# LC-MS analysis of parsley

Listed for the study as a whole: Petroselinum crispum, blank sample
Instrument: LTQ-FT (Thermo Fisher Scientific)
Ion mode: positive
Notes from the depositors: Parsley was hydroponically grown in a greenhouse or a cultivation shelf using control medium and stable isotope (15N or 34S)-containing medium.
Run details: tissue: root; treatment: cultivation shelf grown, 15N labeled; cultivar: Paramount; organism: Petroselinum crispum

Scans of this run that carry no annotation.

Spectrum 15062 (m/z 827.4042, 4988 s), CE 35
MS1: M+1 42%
- >40%: 810.3986
- 10-40%: 792.4675
- <10%: 277.1108	329.2618	330.2803	482.4766	500.4778	514.4512	516.4711	540.4587	558.3764	612.5865	644.6119	646.6979	662.5316	679.4462	680.4342	716.4142	734.5684	752.4700	774.6151	811.5002

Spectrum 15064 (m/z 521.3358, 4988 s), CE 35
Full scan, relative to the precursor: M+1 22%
- >40%: 503.4434
- 10-40%: 185.0203
- <10%: 183.9877

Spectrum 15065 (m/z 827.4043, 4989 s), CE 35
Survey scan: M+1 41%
- >40%: 809.4915
- 10-40%: 791.5512	808.6990
- <10%: 277.1333	301.2968	311.0323	329.3163	425.2854	479.1545	481.4819	513.3448	515.5356	611.4764	643.5659	645.5593	661.5633	679.0322	679.6864	715.5737	733.5783	751.6754	790.7943

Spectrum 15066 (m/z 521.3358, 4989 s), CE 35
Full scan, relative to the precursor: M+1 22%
- >40%: 503.4920
- 10-40%: 185.0495	504.4553
- <10%: 186.1118

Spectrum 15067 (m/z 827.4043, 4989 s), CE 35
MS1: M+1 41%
- >40%: 809.4551
- 10-40%: 791.4890
- <10%: 277.1095	329.2373	481.5251	499.6016	513.4419	515.3368	539.5295	557.4670	611.4440	643.4721	645.5012	661.4066	679.3824	715.5063	733.5927	747.6782	751.4919	765.5687	773.5292	810.4588

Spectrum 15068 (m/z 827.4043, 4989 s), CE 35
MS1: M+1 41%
- >40%: 810.4590
- 10-40%: 792.4631
- <10%: 277.1536	329.3545	330.3027	482.4852	500.4691	514.4526	516.5194	540.6245	644.4756	646.5447	662.4753	679.7461	680.4278	698.4088	716.4844	734.6220	748.5994	752.5416	766.5217	811.4359

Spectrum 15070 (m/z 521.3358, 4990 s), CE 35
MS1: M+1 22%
- >40%: 503.4824
- 10-40%: 185.1320
- <10%: 184.1892	502.8258

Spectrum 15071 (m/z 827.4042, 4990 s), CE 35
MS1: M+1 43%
- >40%: 809.4448
- 10-40%: 791.5493	808.6265
- <10%: 277.0886	301.2281	311.1711	329.2485	481.4686	513.4391	515.4931	539.3453	557.6136	643.5753	645.5405	661.5684	679.0974	715.6368	733.5657	747.5411	751.4687	765.5474	790.5843

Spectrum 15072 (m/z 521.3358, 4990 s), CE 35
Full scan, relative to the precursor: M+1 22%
- >40%: 503.4753	504.4473
- 10-40%: 185.1254
- <10%: 186.1133

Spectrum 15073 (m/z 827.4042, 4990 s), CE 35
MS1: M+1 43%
- >40%: 809.3994
- 10-40%: 791.4245
- <10%: 277.1915	295.2973	311.2438	329.2339	371.3620	481.5326	499.4806	513.4129	515.4564	523.3689	539.5587	557.5281	643.5064	661.4196	679.4739	715.4860	733.4756	747.6080	751.5036	810.5110

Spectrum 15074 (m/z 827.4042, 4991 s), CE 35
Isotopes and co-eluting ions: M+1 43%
- >40%: 810.4301
- 10-40%: 792.4726
- <10%: 277.2032	329.3315	330.3242	481.7110	482.4897	500.5049	514.5070	516.5861	540.5306	558.5477	644.6013	646.5409	662.5801	680.2956	716.4864	734.5987	748.7606	752.6243	766.6266	811.4326

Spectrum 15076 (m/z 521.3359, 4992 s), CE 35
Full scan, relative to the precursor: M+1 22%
- >40%: 503.4188
- 10-40%: 185.0035

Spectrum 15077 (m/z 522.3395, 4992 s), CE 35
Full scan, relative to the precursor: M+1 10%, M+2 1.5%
- >40%: 185.0912	503.4669	504.5176
- <10%: 186.1011

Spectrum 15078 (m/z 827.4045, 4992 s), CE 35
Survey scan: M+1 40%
- >40%: 809.4859
- 10-40%: 791.4792	808.6855
- <10%: 235.0909	277.0972	329.1653	481.5332	499.5178	513.4006	515.3317	539.5811	559.6957	575.3710	611.5268	643.4545	661.4177	679.4305	715.6115	733.4714	747.3468	751.6239	790.5327

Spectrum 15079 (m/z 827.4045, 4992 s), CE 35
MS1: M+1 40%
- >40%: 809.3979
- 10-40%: 791.4623
- <10%: 277.1988	311.1518	329.2126	479.3394	481.4605	499.4955	513.4322	515.4335	539.4543	557.4796	643.5895	645.4597	661.4236	679.3715	697.2349	715.4521	733.5575	765.5910	792.5925	810.4572

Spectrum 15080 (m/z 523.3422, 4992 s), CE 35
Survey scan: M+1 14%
- >40%: 504.4596
- 10-40%: 185.0520	505.4692
- <10%: 186.0375	187.0676

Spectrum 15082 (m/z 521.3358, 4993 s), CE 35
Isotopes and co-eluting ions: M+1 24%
- >40%: 503.4363
- 10-40%: 185.1234
- <10%: 184.1443

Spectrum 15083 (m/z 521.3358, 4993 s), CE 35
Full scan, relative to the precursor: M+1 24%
- >40%: 185.0318	503.4710
- 10-40%: 504.5587
- <10%: 186.1458

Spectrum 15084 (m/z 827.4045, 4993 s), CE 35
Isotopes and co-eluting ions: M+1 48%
- >40%: 809.4720
- 10-40%: 715.5242	791.5002	808.6362
- <10%: 277.1296	311.3104	329.2541	371.1853	479.4710	481.3756	499.4921	513.5296	515.4678	523.4238	539.4122	661.5551	679.5396	733.4684	747.6150	751.5869	773.6070	790.6002

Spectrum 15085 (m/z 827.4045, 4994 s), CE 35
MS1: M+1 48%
- >40%: 809.4391
- 10-40%: 791.4897
- <10%: 277.2068	311.1437	329.2548	481.4382	499.5737	513.4773	515.4851	523.2969	557.5472	611.3458	643.5052	645.3802	661.3849	679.3917	697.2930	715.4693	733.4975	747.5896	751.5466	810.5617

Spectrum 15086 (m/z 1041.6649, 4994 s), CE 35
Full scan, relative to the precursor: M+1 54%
- >40%: 521.3786
- 10-40%: 503.3958
- <10%: 443.3123	535.4435	624.7491	625.4900	981.7076

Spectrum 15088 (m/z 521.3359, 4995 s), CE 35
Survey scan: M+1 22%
- >40%: 503.4254
- 10-40%: 185.0490

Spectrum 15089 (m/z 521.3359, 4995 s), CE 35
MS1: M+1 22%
- >40%: 503.4719
- 10-40%: 185.0491	504.4596
- <10%: 186.1141

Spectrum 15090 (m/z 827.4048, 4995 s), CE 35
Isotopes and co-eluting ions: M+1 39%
- >40%: 809.5266
- 10-40%: 715.6087	791.4864	808.5986
- <10%: 277.1673	301.2079	329.2234	397.4087	481.4902	513.5650	515.4351	533.4129	539.5440	557.3808	643.5211	645.4216	661.5751	679.4155	687.6120	733.6431	751.6068	790.4182

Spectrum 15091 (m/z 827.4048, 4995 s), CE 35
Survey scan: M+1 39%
- >40%: 809.4002
- 10-40%: 791.4644
- <10%: 277.1631	295.2944	329.3493	481.5267	499.4628	513.4920	515.5096	557.5500	643.5612	645.6074	661.4660	679.4821	697.3080	715.6270	733.5421	751.4769	765.5917	773.5842	792.5385	810.5117

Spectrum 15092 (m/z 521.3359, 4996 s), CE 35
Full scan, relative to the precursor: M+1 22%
- >40%: 504.4396
- 10-40%: 185.0548	505.5136
- <10%: 186.0621	187.1582

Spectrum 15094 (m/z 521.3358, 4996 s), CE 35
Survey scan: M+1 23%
- >40%: 503.4518
- 10-40%: 185.0706

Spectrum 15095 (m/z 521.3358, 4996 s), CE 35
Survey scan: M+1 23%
- >40%: 503.4442
- 10-40%: 185.0509	504.4344
- <10%: 186.0812

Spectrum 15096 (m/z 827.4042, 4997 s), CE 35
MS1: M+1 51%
- >40%: 809.5669
- 10-40%: 791.5023	808.6385
- <10%: 277.1237	301.3289	329.2928	479.3434	481.5670	499.3950	513.4828	515.3865	611.4827	627.6993	643.4365	661.4053	679.2166	715.5017	733.5726	747.7471	751.5804	765.5175	790.5237

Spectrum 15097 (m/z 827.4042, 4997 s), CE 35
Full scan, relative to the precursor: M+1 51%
- >40%: 809.4167
- 10-40%: 791.4761	810.4075
- <10%: 277.1260	295.2027	311.3075	329.2482	371.3470	481.5746	513.4088	523.3643	643.5526	661.5141	679.3483	697.2520	715.5350	733.4721	747.6296	751.4778	765.6181	773.5425	792.5811

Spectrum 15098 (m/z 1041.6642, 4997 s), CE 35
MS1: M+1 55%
- >40%: 521.4030
- 10-40%: 503.4742
- <10%: 502.5838	522.2237	535.4606	624.5278	625.4982	981.7653	1023.6260

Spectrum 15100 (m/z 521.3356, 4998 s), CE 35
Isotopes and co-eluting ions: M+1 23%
- >40%: 503.4719
- 10-40%: 185.0698
- <10%: 184.1569	502.4651

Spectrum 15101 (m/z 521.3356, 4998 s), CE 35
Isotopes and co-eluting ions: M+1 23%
- >40%: 184.9980	503.4642	504.4111
- <10%: 186.0395

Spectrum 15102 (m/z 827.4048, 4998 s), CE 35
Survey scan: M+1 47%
- >40%: 809.5729
- 10-40%: 791.5938	808.5892
- <10%: 277.1987	295.1461	311.2612	329.2748	481.5470	513.3824	515.4500	523.3325	611.5136	645.5827	661.3813	678.3751	679.4846	696.9800	715.6497	733.6381	747.7387	765.7881	790.6786

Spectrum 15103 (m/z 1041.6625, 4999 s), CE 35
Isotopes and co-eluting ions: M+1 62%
- >40%: 521.3759
- 10-40%: 503.4839
- <10%: 502.8458	535.5939	625.3633	981.6528	1023.6222

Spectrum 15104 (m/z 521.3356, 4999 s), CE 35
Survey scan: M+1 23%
- >40%: 504.4498
- 10-40%: 185.0063	505.5500
- <10%: 186.0593	187.0895

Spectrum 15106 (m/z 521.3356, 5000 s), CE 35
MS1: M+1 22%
- >40%: 503.4305
- 10-40%: 185.0757
- <10%: 184.1820

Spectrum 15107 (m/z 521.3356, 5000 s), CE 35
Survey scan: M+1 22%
- >40%: 185.1041	503.4824	504.4391
- <10%: 186.0779

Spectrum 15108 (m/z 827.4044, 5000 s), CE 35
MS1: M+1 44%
- >40%: 809.4877
- 10-40%: 715.4012	791.5469	808.6158
- <10%: 276.9481	329.2426	481.3506	483.5289	499.3845	513.3217	515.5099	531.4134	557.6332	611.4735	627.2986	643.5092	661.4669	679.5482	697.5387	733.4835	751.5534	790.3552

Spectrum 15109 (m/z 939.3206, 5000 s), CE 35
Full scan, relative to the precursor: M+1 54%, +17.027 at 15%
- >40%: 662.2446	680.1752	717.9656	725.3953	759.8036	800.2884	818.3522	902.7258	921.3742	922.6420
- 10-40%: 560.0861	601.9955	617.7758	678.2849	694.5162	764.6379	777.6177	819.3290	864.6716	871.5113	887.5844	921.9981

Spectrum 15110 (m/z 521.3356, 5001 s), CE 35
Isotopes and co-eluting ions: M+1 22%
- >40%: 504.4531
- 10-40%: 185.0648	505.4554
- <10%: 186.1037	187.1273

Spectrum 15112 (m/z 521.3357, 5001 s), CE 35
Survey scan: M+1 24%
- >40%: 503.4496
- 10-40%: 185.1108

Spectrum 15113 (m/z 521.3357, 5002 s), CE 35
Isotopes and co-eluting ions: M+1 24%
- >40%: 185.0904	503.4244
- 10-40%: 504.5300
- <10%: 186.0820

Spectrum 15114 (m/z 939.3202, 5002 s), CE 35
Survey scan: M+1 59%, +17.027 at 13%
- >40%: 470.2413	662.3595	800.2675	920.2606	921.3743
- 10-40%: 348.8754	488.4180	542.1487	568.3473	575.5303	607.9224	652.3049	680.5399	681.1554	716.3118	778.6501	783.7995	799.6566	818.3843	819.2436	911.7016	918.1446

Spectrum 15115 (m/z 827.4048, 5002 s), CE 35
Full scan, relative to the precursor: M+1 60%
- >40%: 809.4633
- 10-40%: 791.5829	808.5487
- <10%: 277.0965	311.0764	329.2730	481.3884	515.2115	523.3478	557.5040	567.5720	611.6501	643.5038	645.4438	661.3843	679.5283	697.2618	715.6631	733.3124	747.4162	765.5139	790.8733

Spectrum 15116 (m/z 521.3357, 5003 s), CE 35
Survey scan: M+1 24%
- >40%: 504.4626
- 10-40%: 185.0603	505.4547
- <10%: 186.0427	187.1456

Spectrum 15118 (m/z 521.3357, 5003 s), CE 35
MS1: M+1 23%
- >40%: 503.4316
- 10-40%: 185.0728
- <10%: 184.1648

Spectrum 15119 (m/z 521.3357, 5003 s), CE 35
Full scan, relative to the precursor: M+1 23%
- >40%: 185.0391	503.4778	504.5312
- <10%: 186.0917

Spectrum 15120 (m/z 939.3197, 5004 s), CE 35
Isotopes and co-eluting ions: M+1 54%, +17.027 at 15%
- >40%: 662.0734	680.2654	800.2904	818.2418	920.6340	939.3200
- 10-40%: 496.4690	498.2088	542.1223	560.1813	610.5566	620.2645	672.4424	728.4772	744.6575	763.8445	808.6781	855.9676	876.0373	894.8714	902.2202	921.9536

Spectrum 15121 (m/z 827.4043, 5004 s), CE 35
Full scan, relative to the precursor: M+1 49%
- >40%: 809.4003
- 10-40%: 791.5833	808.4168
- <10%: 299.3448	311.1937	329.3380	481.5088	499.5961	513.4460	515.4331	523.3542	539.4799	643.4647	645.4416	661.4020	678.6223	679.6220	687.3582	715.4222	733.4896	751.0566	790.6633

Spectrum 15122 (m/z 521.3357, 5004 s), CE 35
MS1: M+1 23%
- >40%: 504.4653
- 10-40%: 185.0517	505.4777
- <10%: 186.0898	187.0800

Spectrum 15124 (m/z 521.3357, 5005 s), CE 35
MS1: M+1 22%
- >40%: 503.5370
- 10-40%: 185.1394
- <10%: 184.4765

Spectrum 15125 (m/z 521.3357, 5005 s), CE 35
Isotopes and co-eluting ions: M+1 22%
- >40%: 503.4763
- 10-40%: 185.0681	504.4358
- <10%: 186.1113

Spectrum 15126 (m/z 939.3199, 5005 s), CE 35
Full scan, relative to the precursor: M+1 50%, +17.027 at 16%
- >40%: 800.1550	818.1653	921.3570
- 10-40%: 320.3720	397.2802	415.3101	577.6656	634.2824	644.2763	662.3202	680.1446	698.0504	768.5117	783.3571	801.2368	809.6665	819.3117	833.9626	840.9301	880.3727	902.4343	920.3472

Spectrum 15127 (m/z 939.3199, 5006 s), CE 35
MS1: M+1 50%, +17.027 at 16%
- >40%: 663.1819	801.2040	921.6256
- 10-40%: 543.1890	681.1642	749.6177	758.4292	775.3752	783.2127	809.4794	819.3086
- <10%: 517.7435	542.0795	561.0998	645.3734	646.9630	756.7050	765.8226	792.5639	805.8112	806.4384	863.5318

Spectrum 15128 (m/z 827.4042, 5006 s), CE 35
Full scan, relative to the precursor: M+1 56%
- >40%: 809.4964
- 10-40%: 715.7438	791.5613	808.7482
- <10%: 277.2087	295.1783	373.2556	473.3404	481.5250	487.5109	513.4183	515.6033	523.6280	557.5156	643.4297	661.5928	679.4285	696.2382	733.2053	751.6873	773.5084	790.7079

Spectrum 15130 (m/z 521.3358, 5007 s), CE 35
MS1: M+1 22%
- >40%: 503.5022
- 10-40%: 185.0448
- <10%: 184.1794

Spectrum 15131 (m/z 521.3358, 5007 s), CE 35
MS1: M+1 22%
- >40%: 503.4940
- 10-40%: 185.0301	504.4626
- <10%: 186.1475

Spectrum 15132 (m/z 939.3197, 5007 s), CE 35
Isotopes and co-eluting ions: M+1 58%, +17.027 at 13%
- >40%: 634.3922	662.4342	680.0489	800.4693	818.1208	921.4789
- 10-40%: 470.1941	560.4216	596.3177	663.4682	665.6013	746.2023	777.5956	784.8771	816.3011	839.9084	856.1562	865.6737	866.5081	878.7980	894.6088	920.4150

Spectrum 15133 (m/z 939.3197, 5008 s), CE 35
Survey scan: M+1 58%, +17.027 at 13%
- >40%: 801.1773	921.5029
- 10-40%: 525.2347	645.5639	663.4628	749.5296	809.7677	819.1562	834.2767	922.5317
- <10%: 430.3537	496.3903	543.1448	568.4423	633.7993	677.5615	680.9632	691.4918	725.3417	761.4459	784.0135	895.7265

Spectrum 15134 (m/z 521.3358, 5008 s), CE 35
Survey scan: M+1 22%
- >40%: 504.4576	505.5465
- 10-40%: 185.0737	186.0628
- <10%: 187.1829

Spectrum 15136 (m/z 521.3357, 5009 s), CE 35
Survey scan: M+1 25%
- >40%: 503.4411
- 10-40%: 185.0565
- <10%: 184.1710

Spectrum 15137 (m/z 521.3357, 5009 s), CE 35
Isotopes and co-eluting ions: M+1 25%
- >40%: 185.0415	503.4525	504.4753
- <10%: 186.0500	259.1522
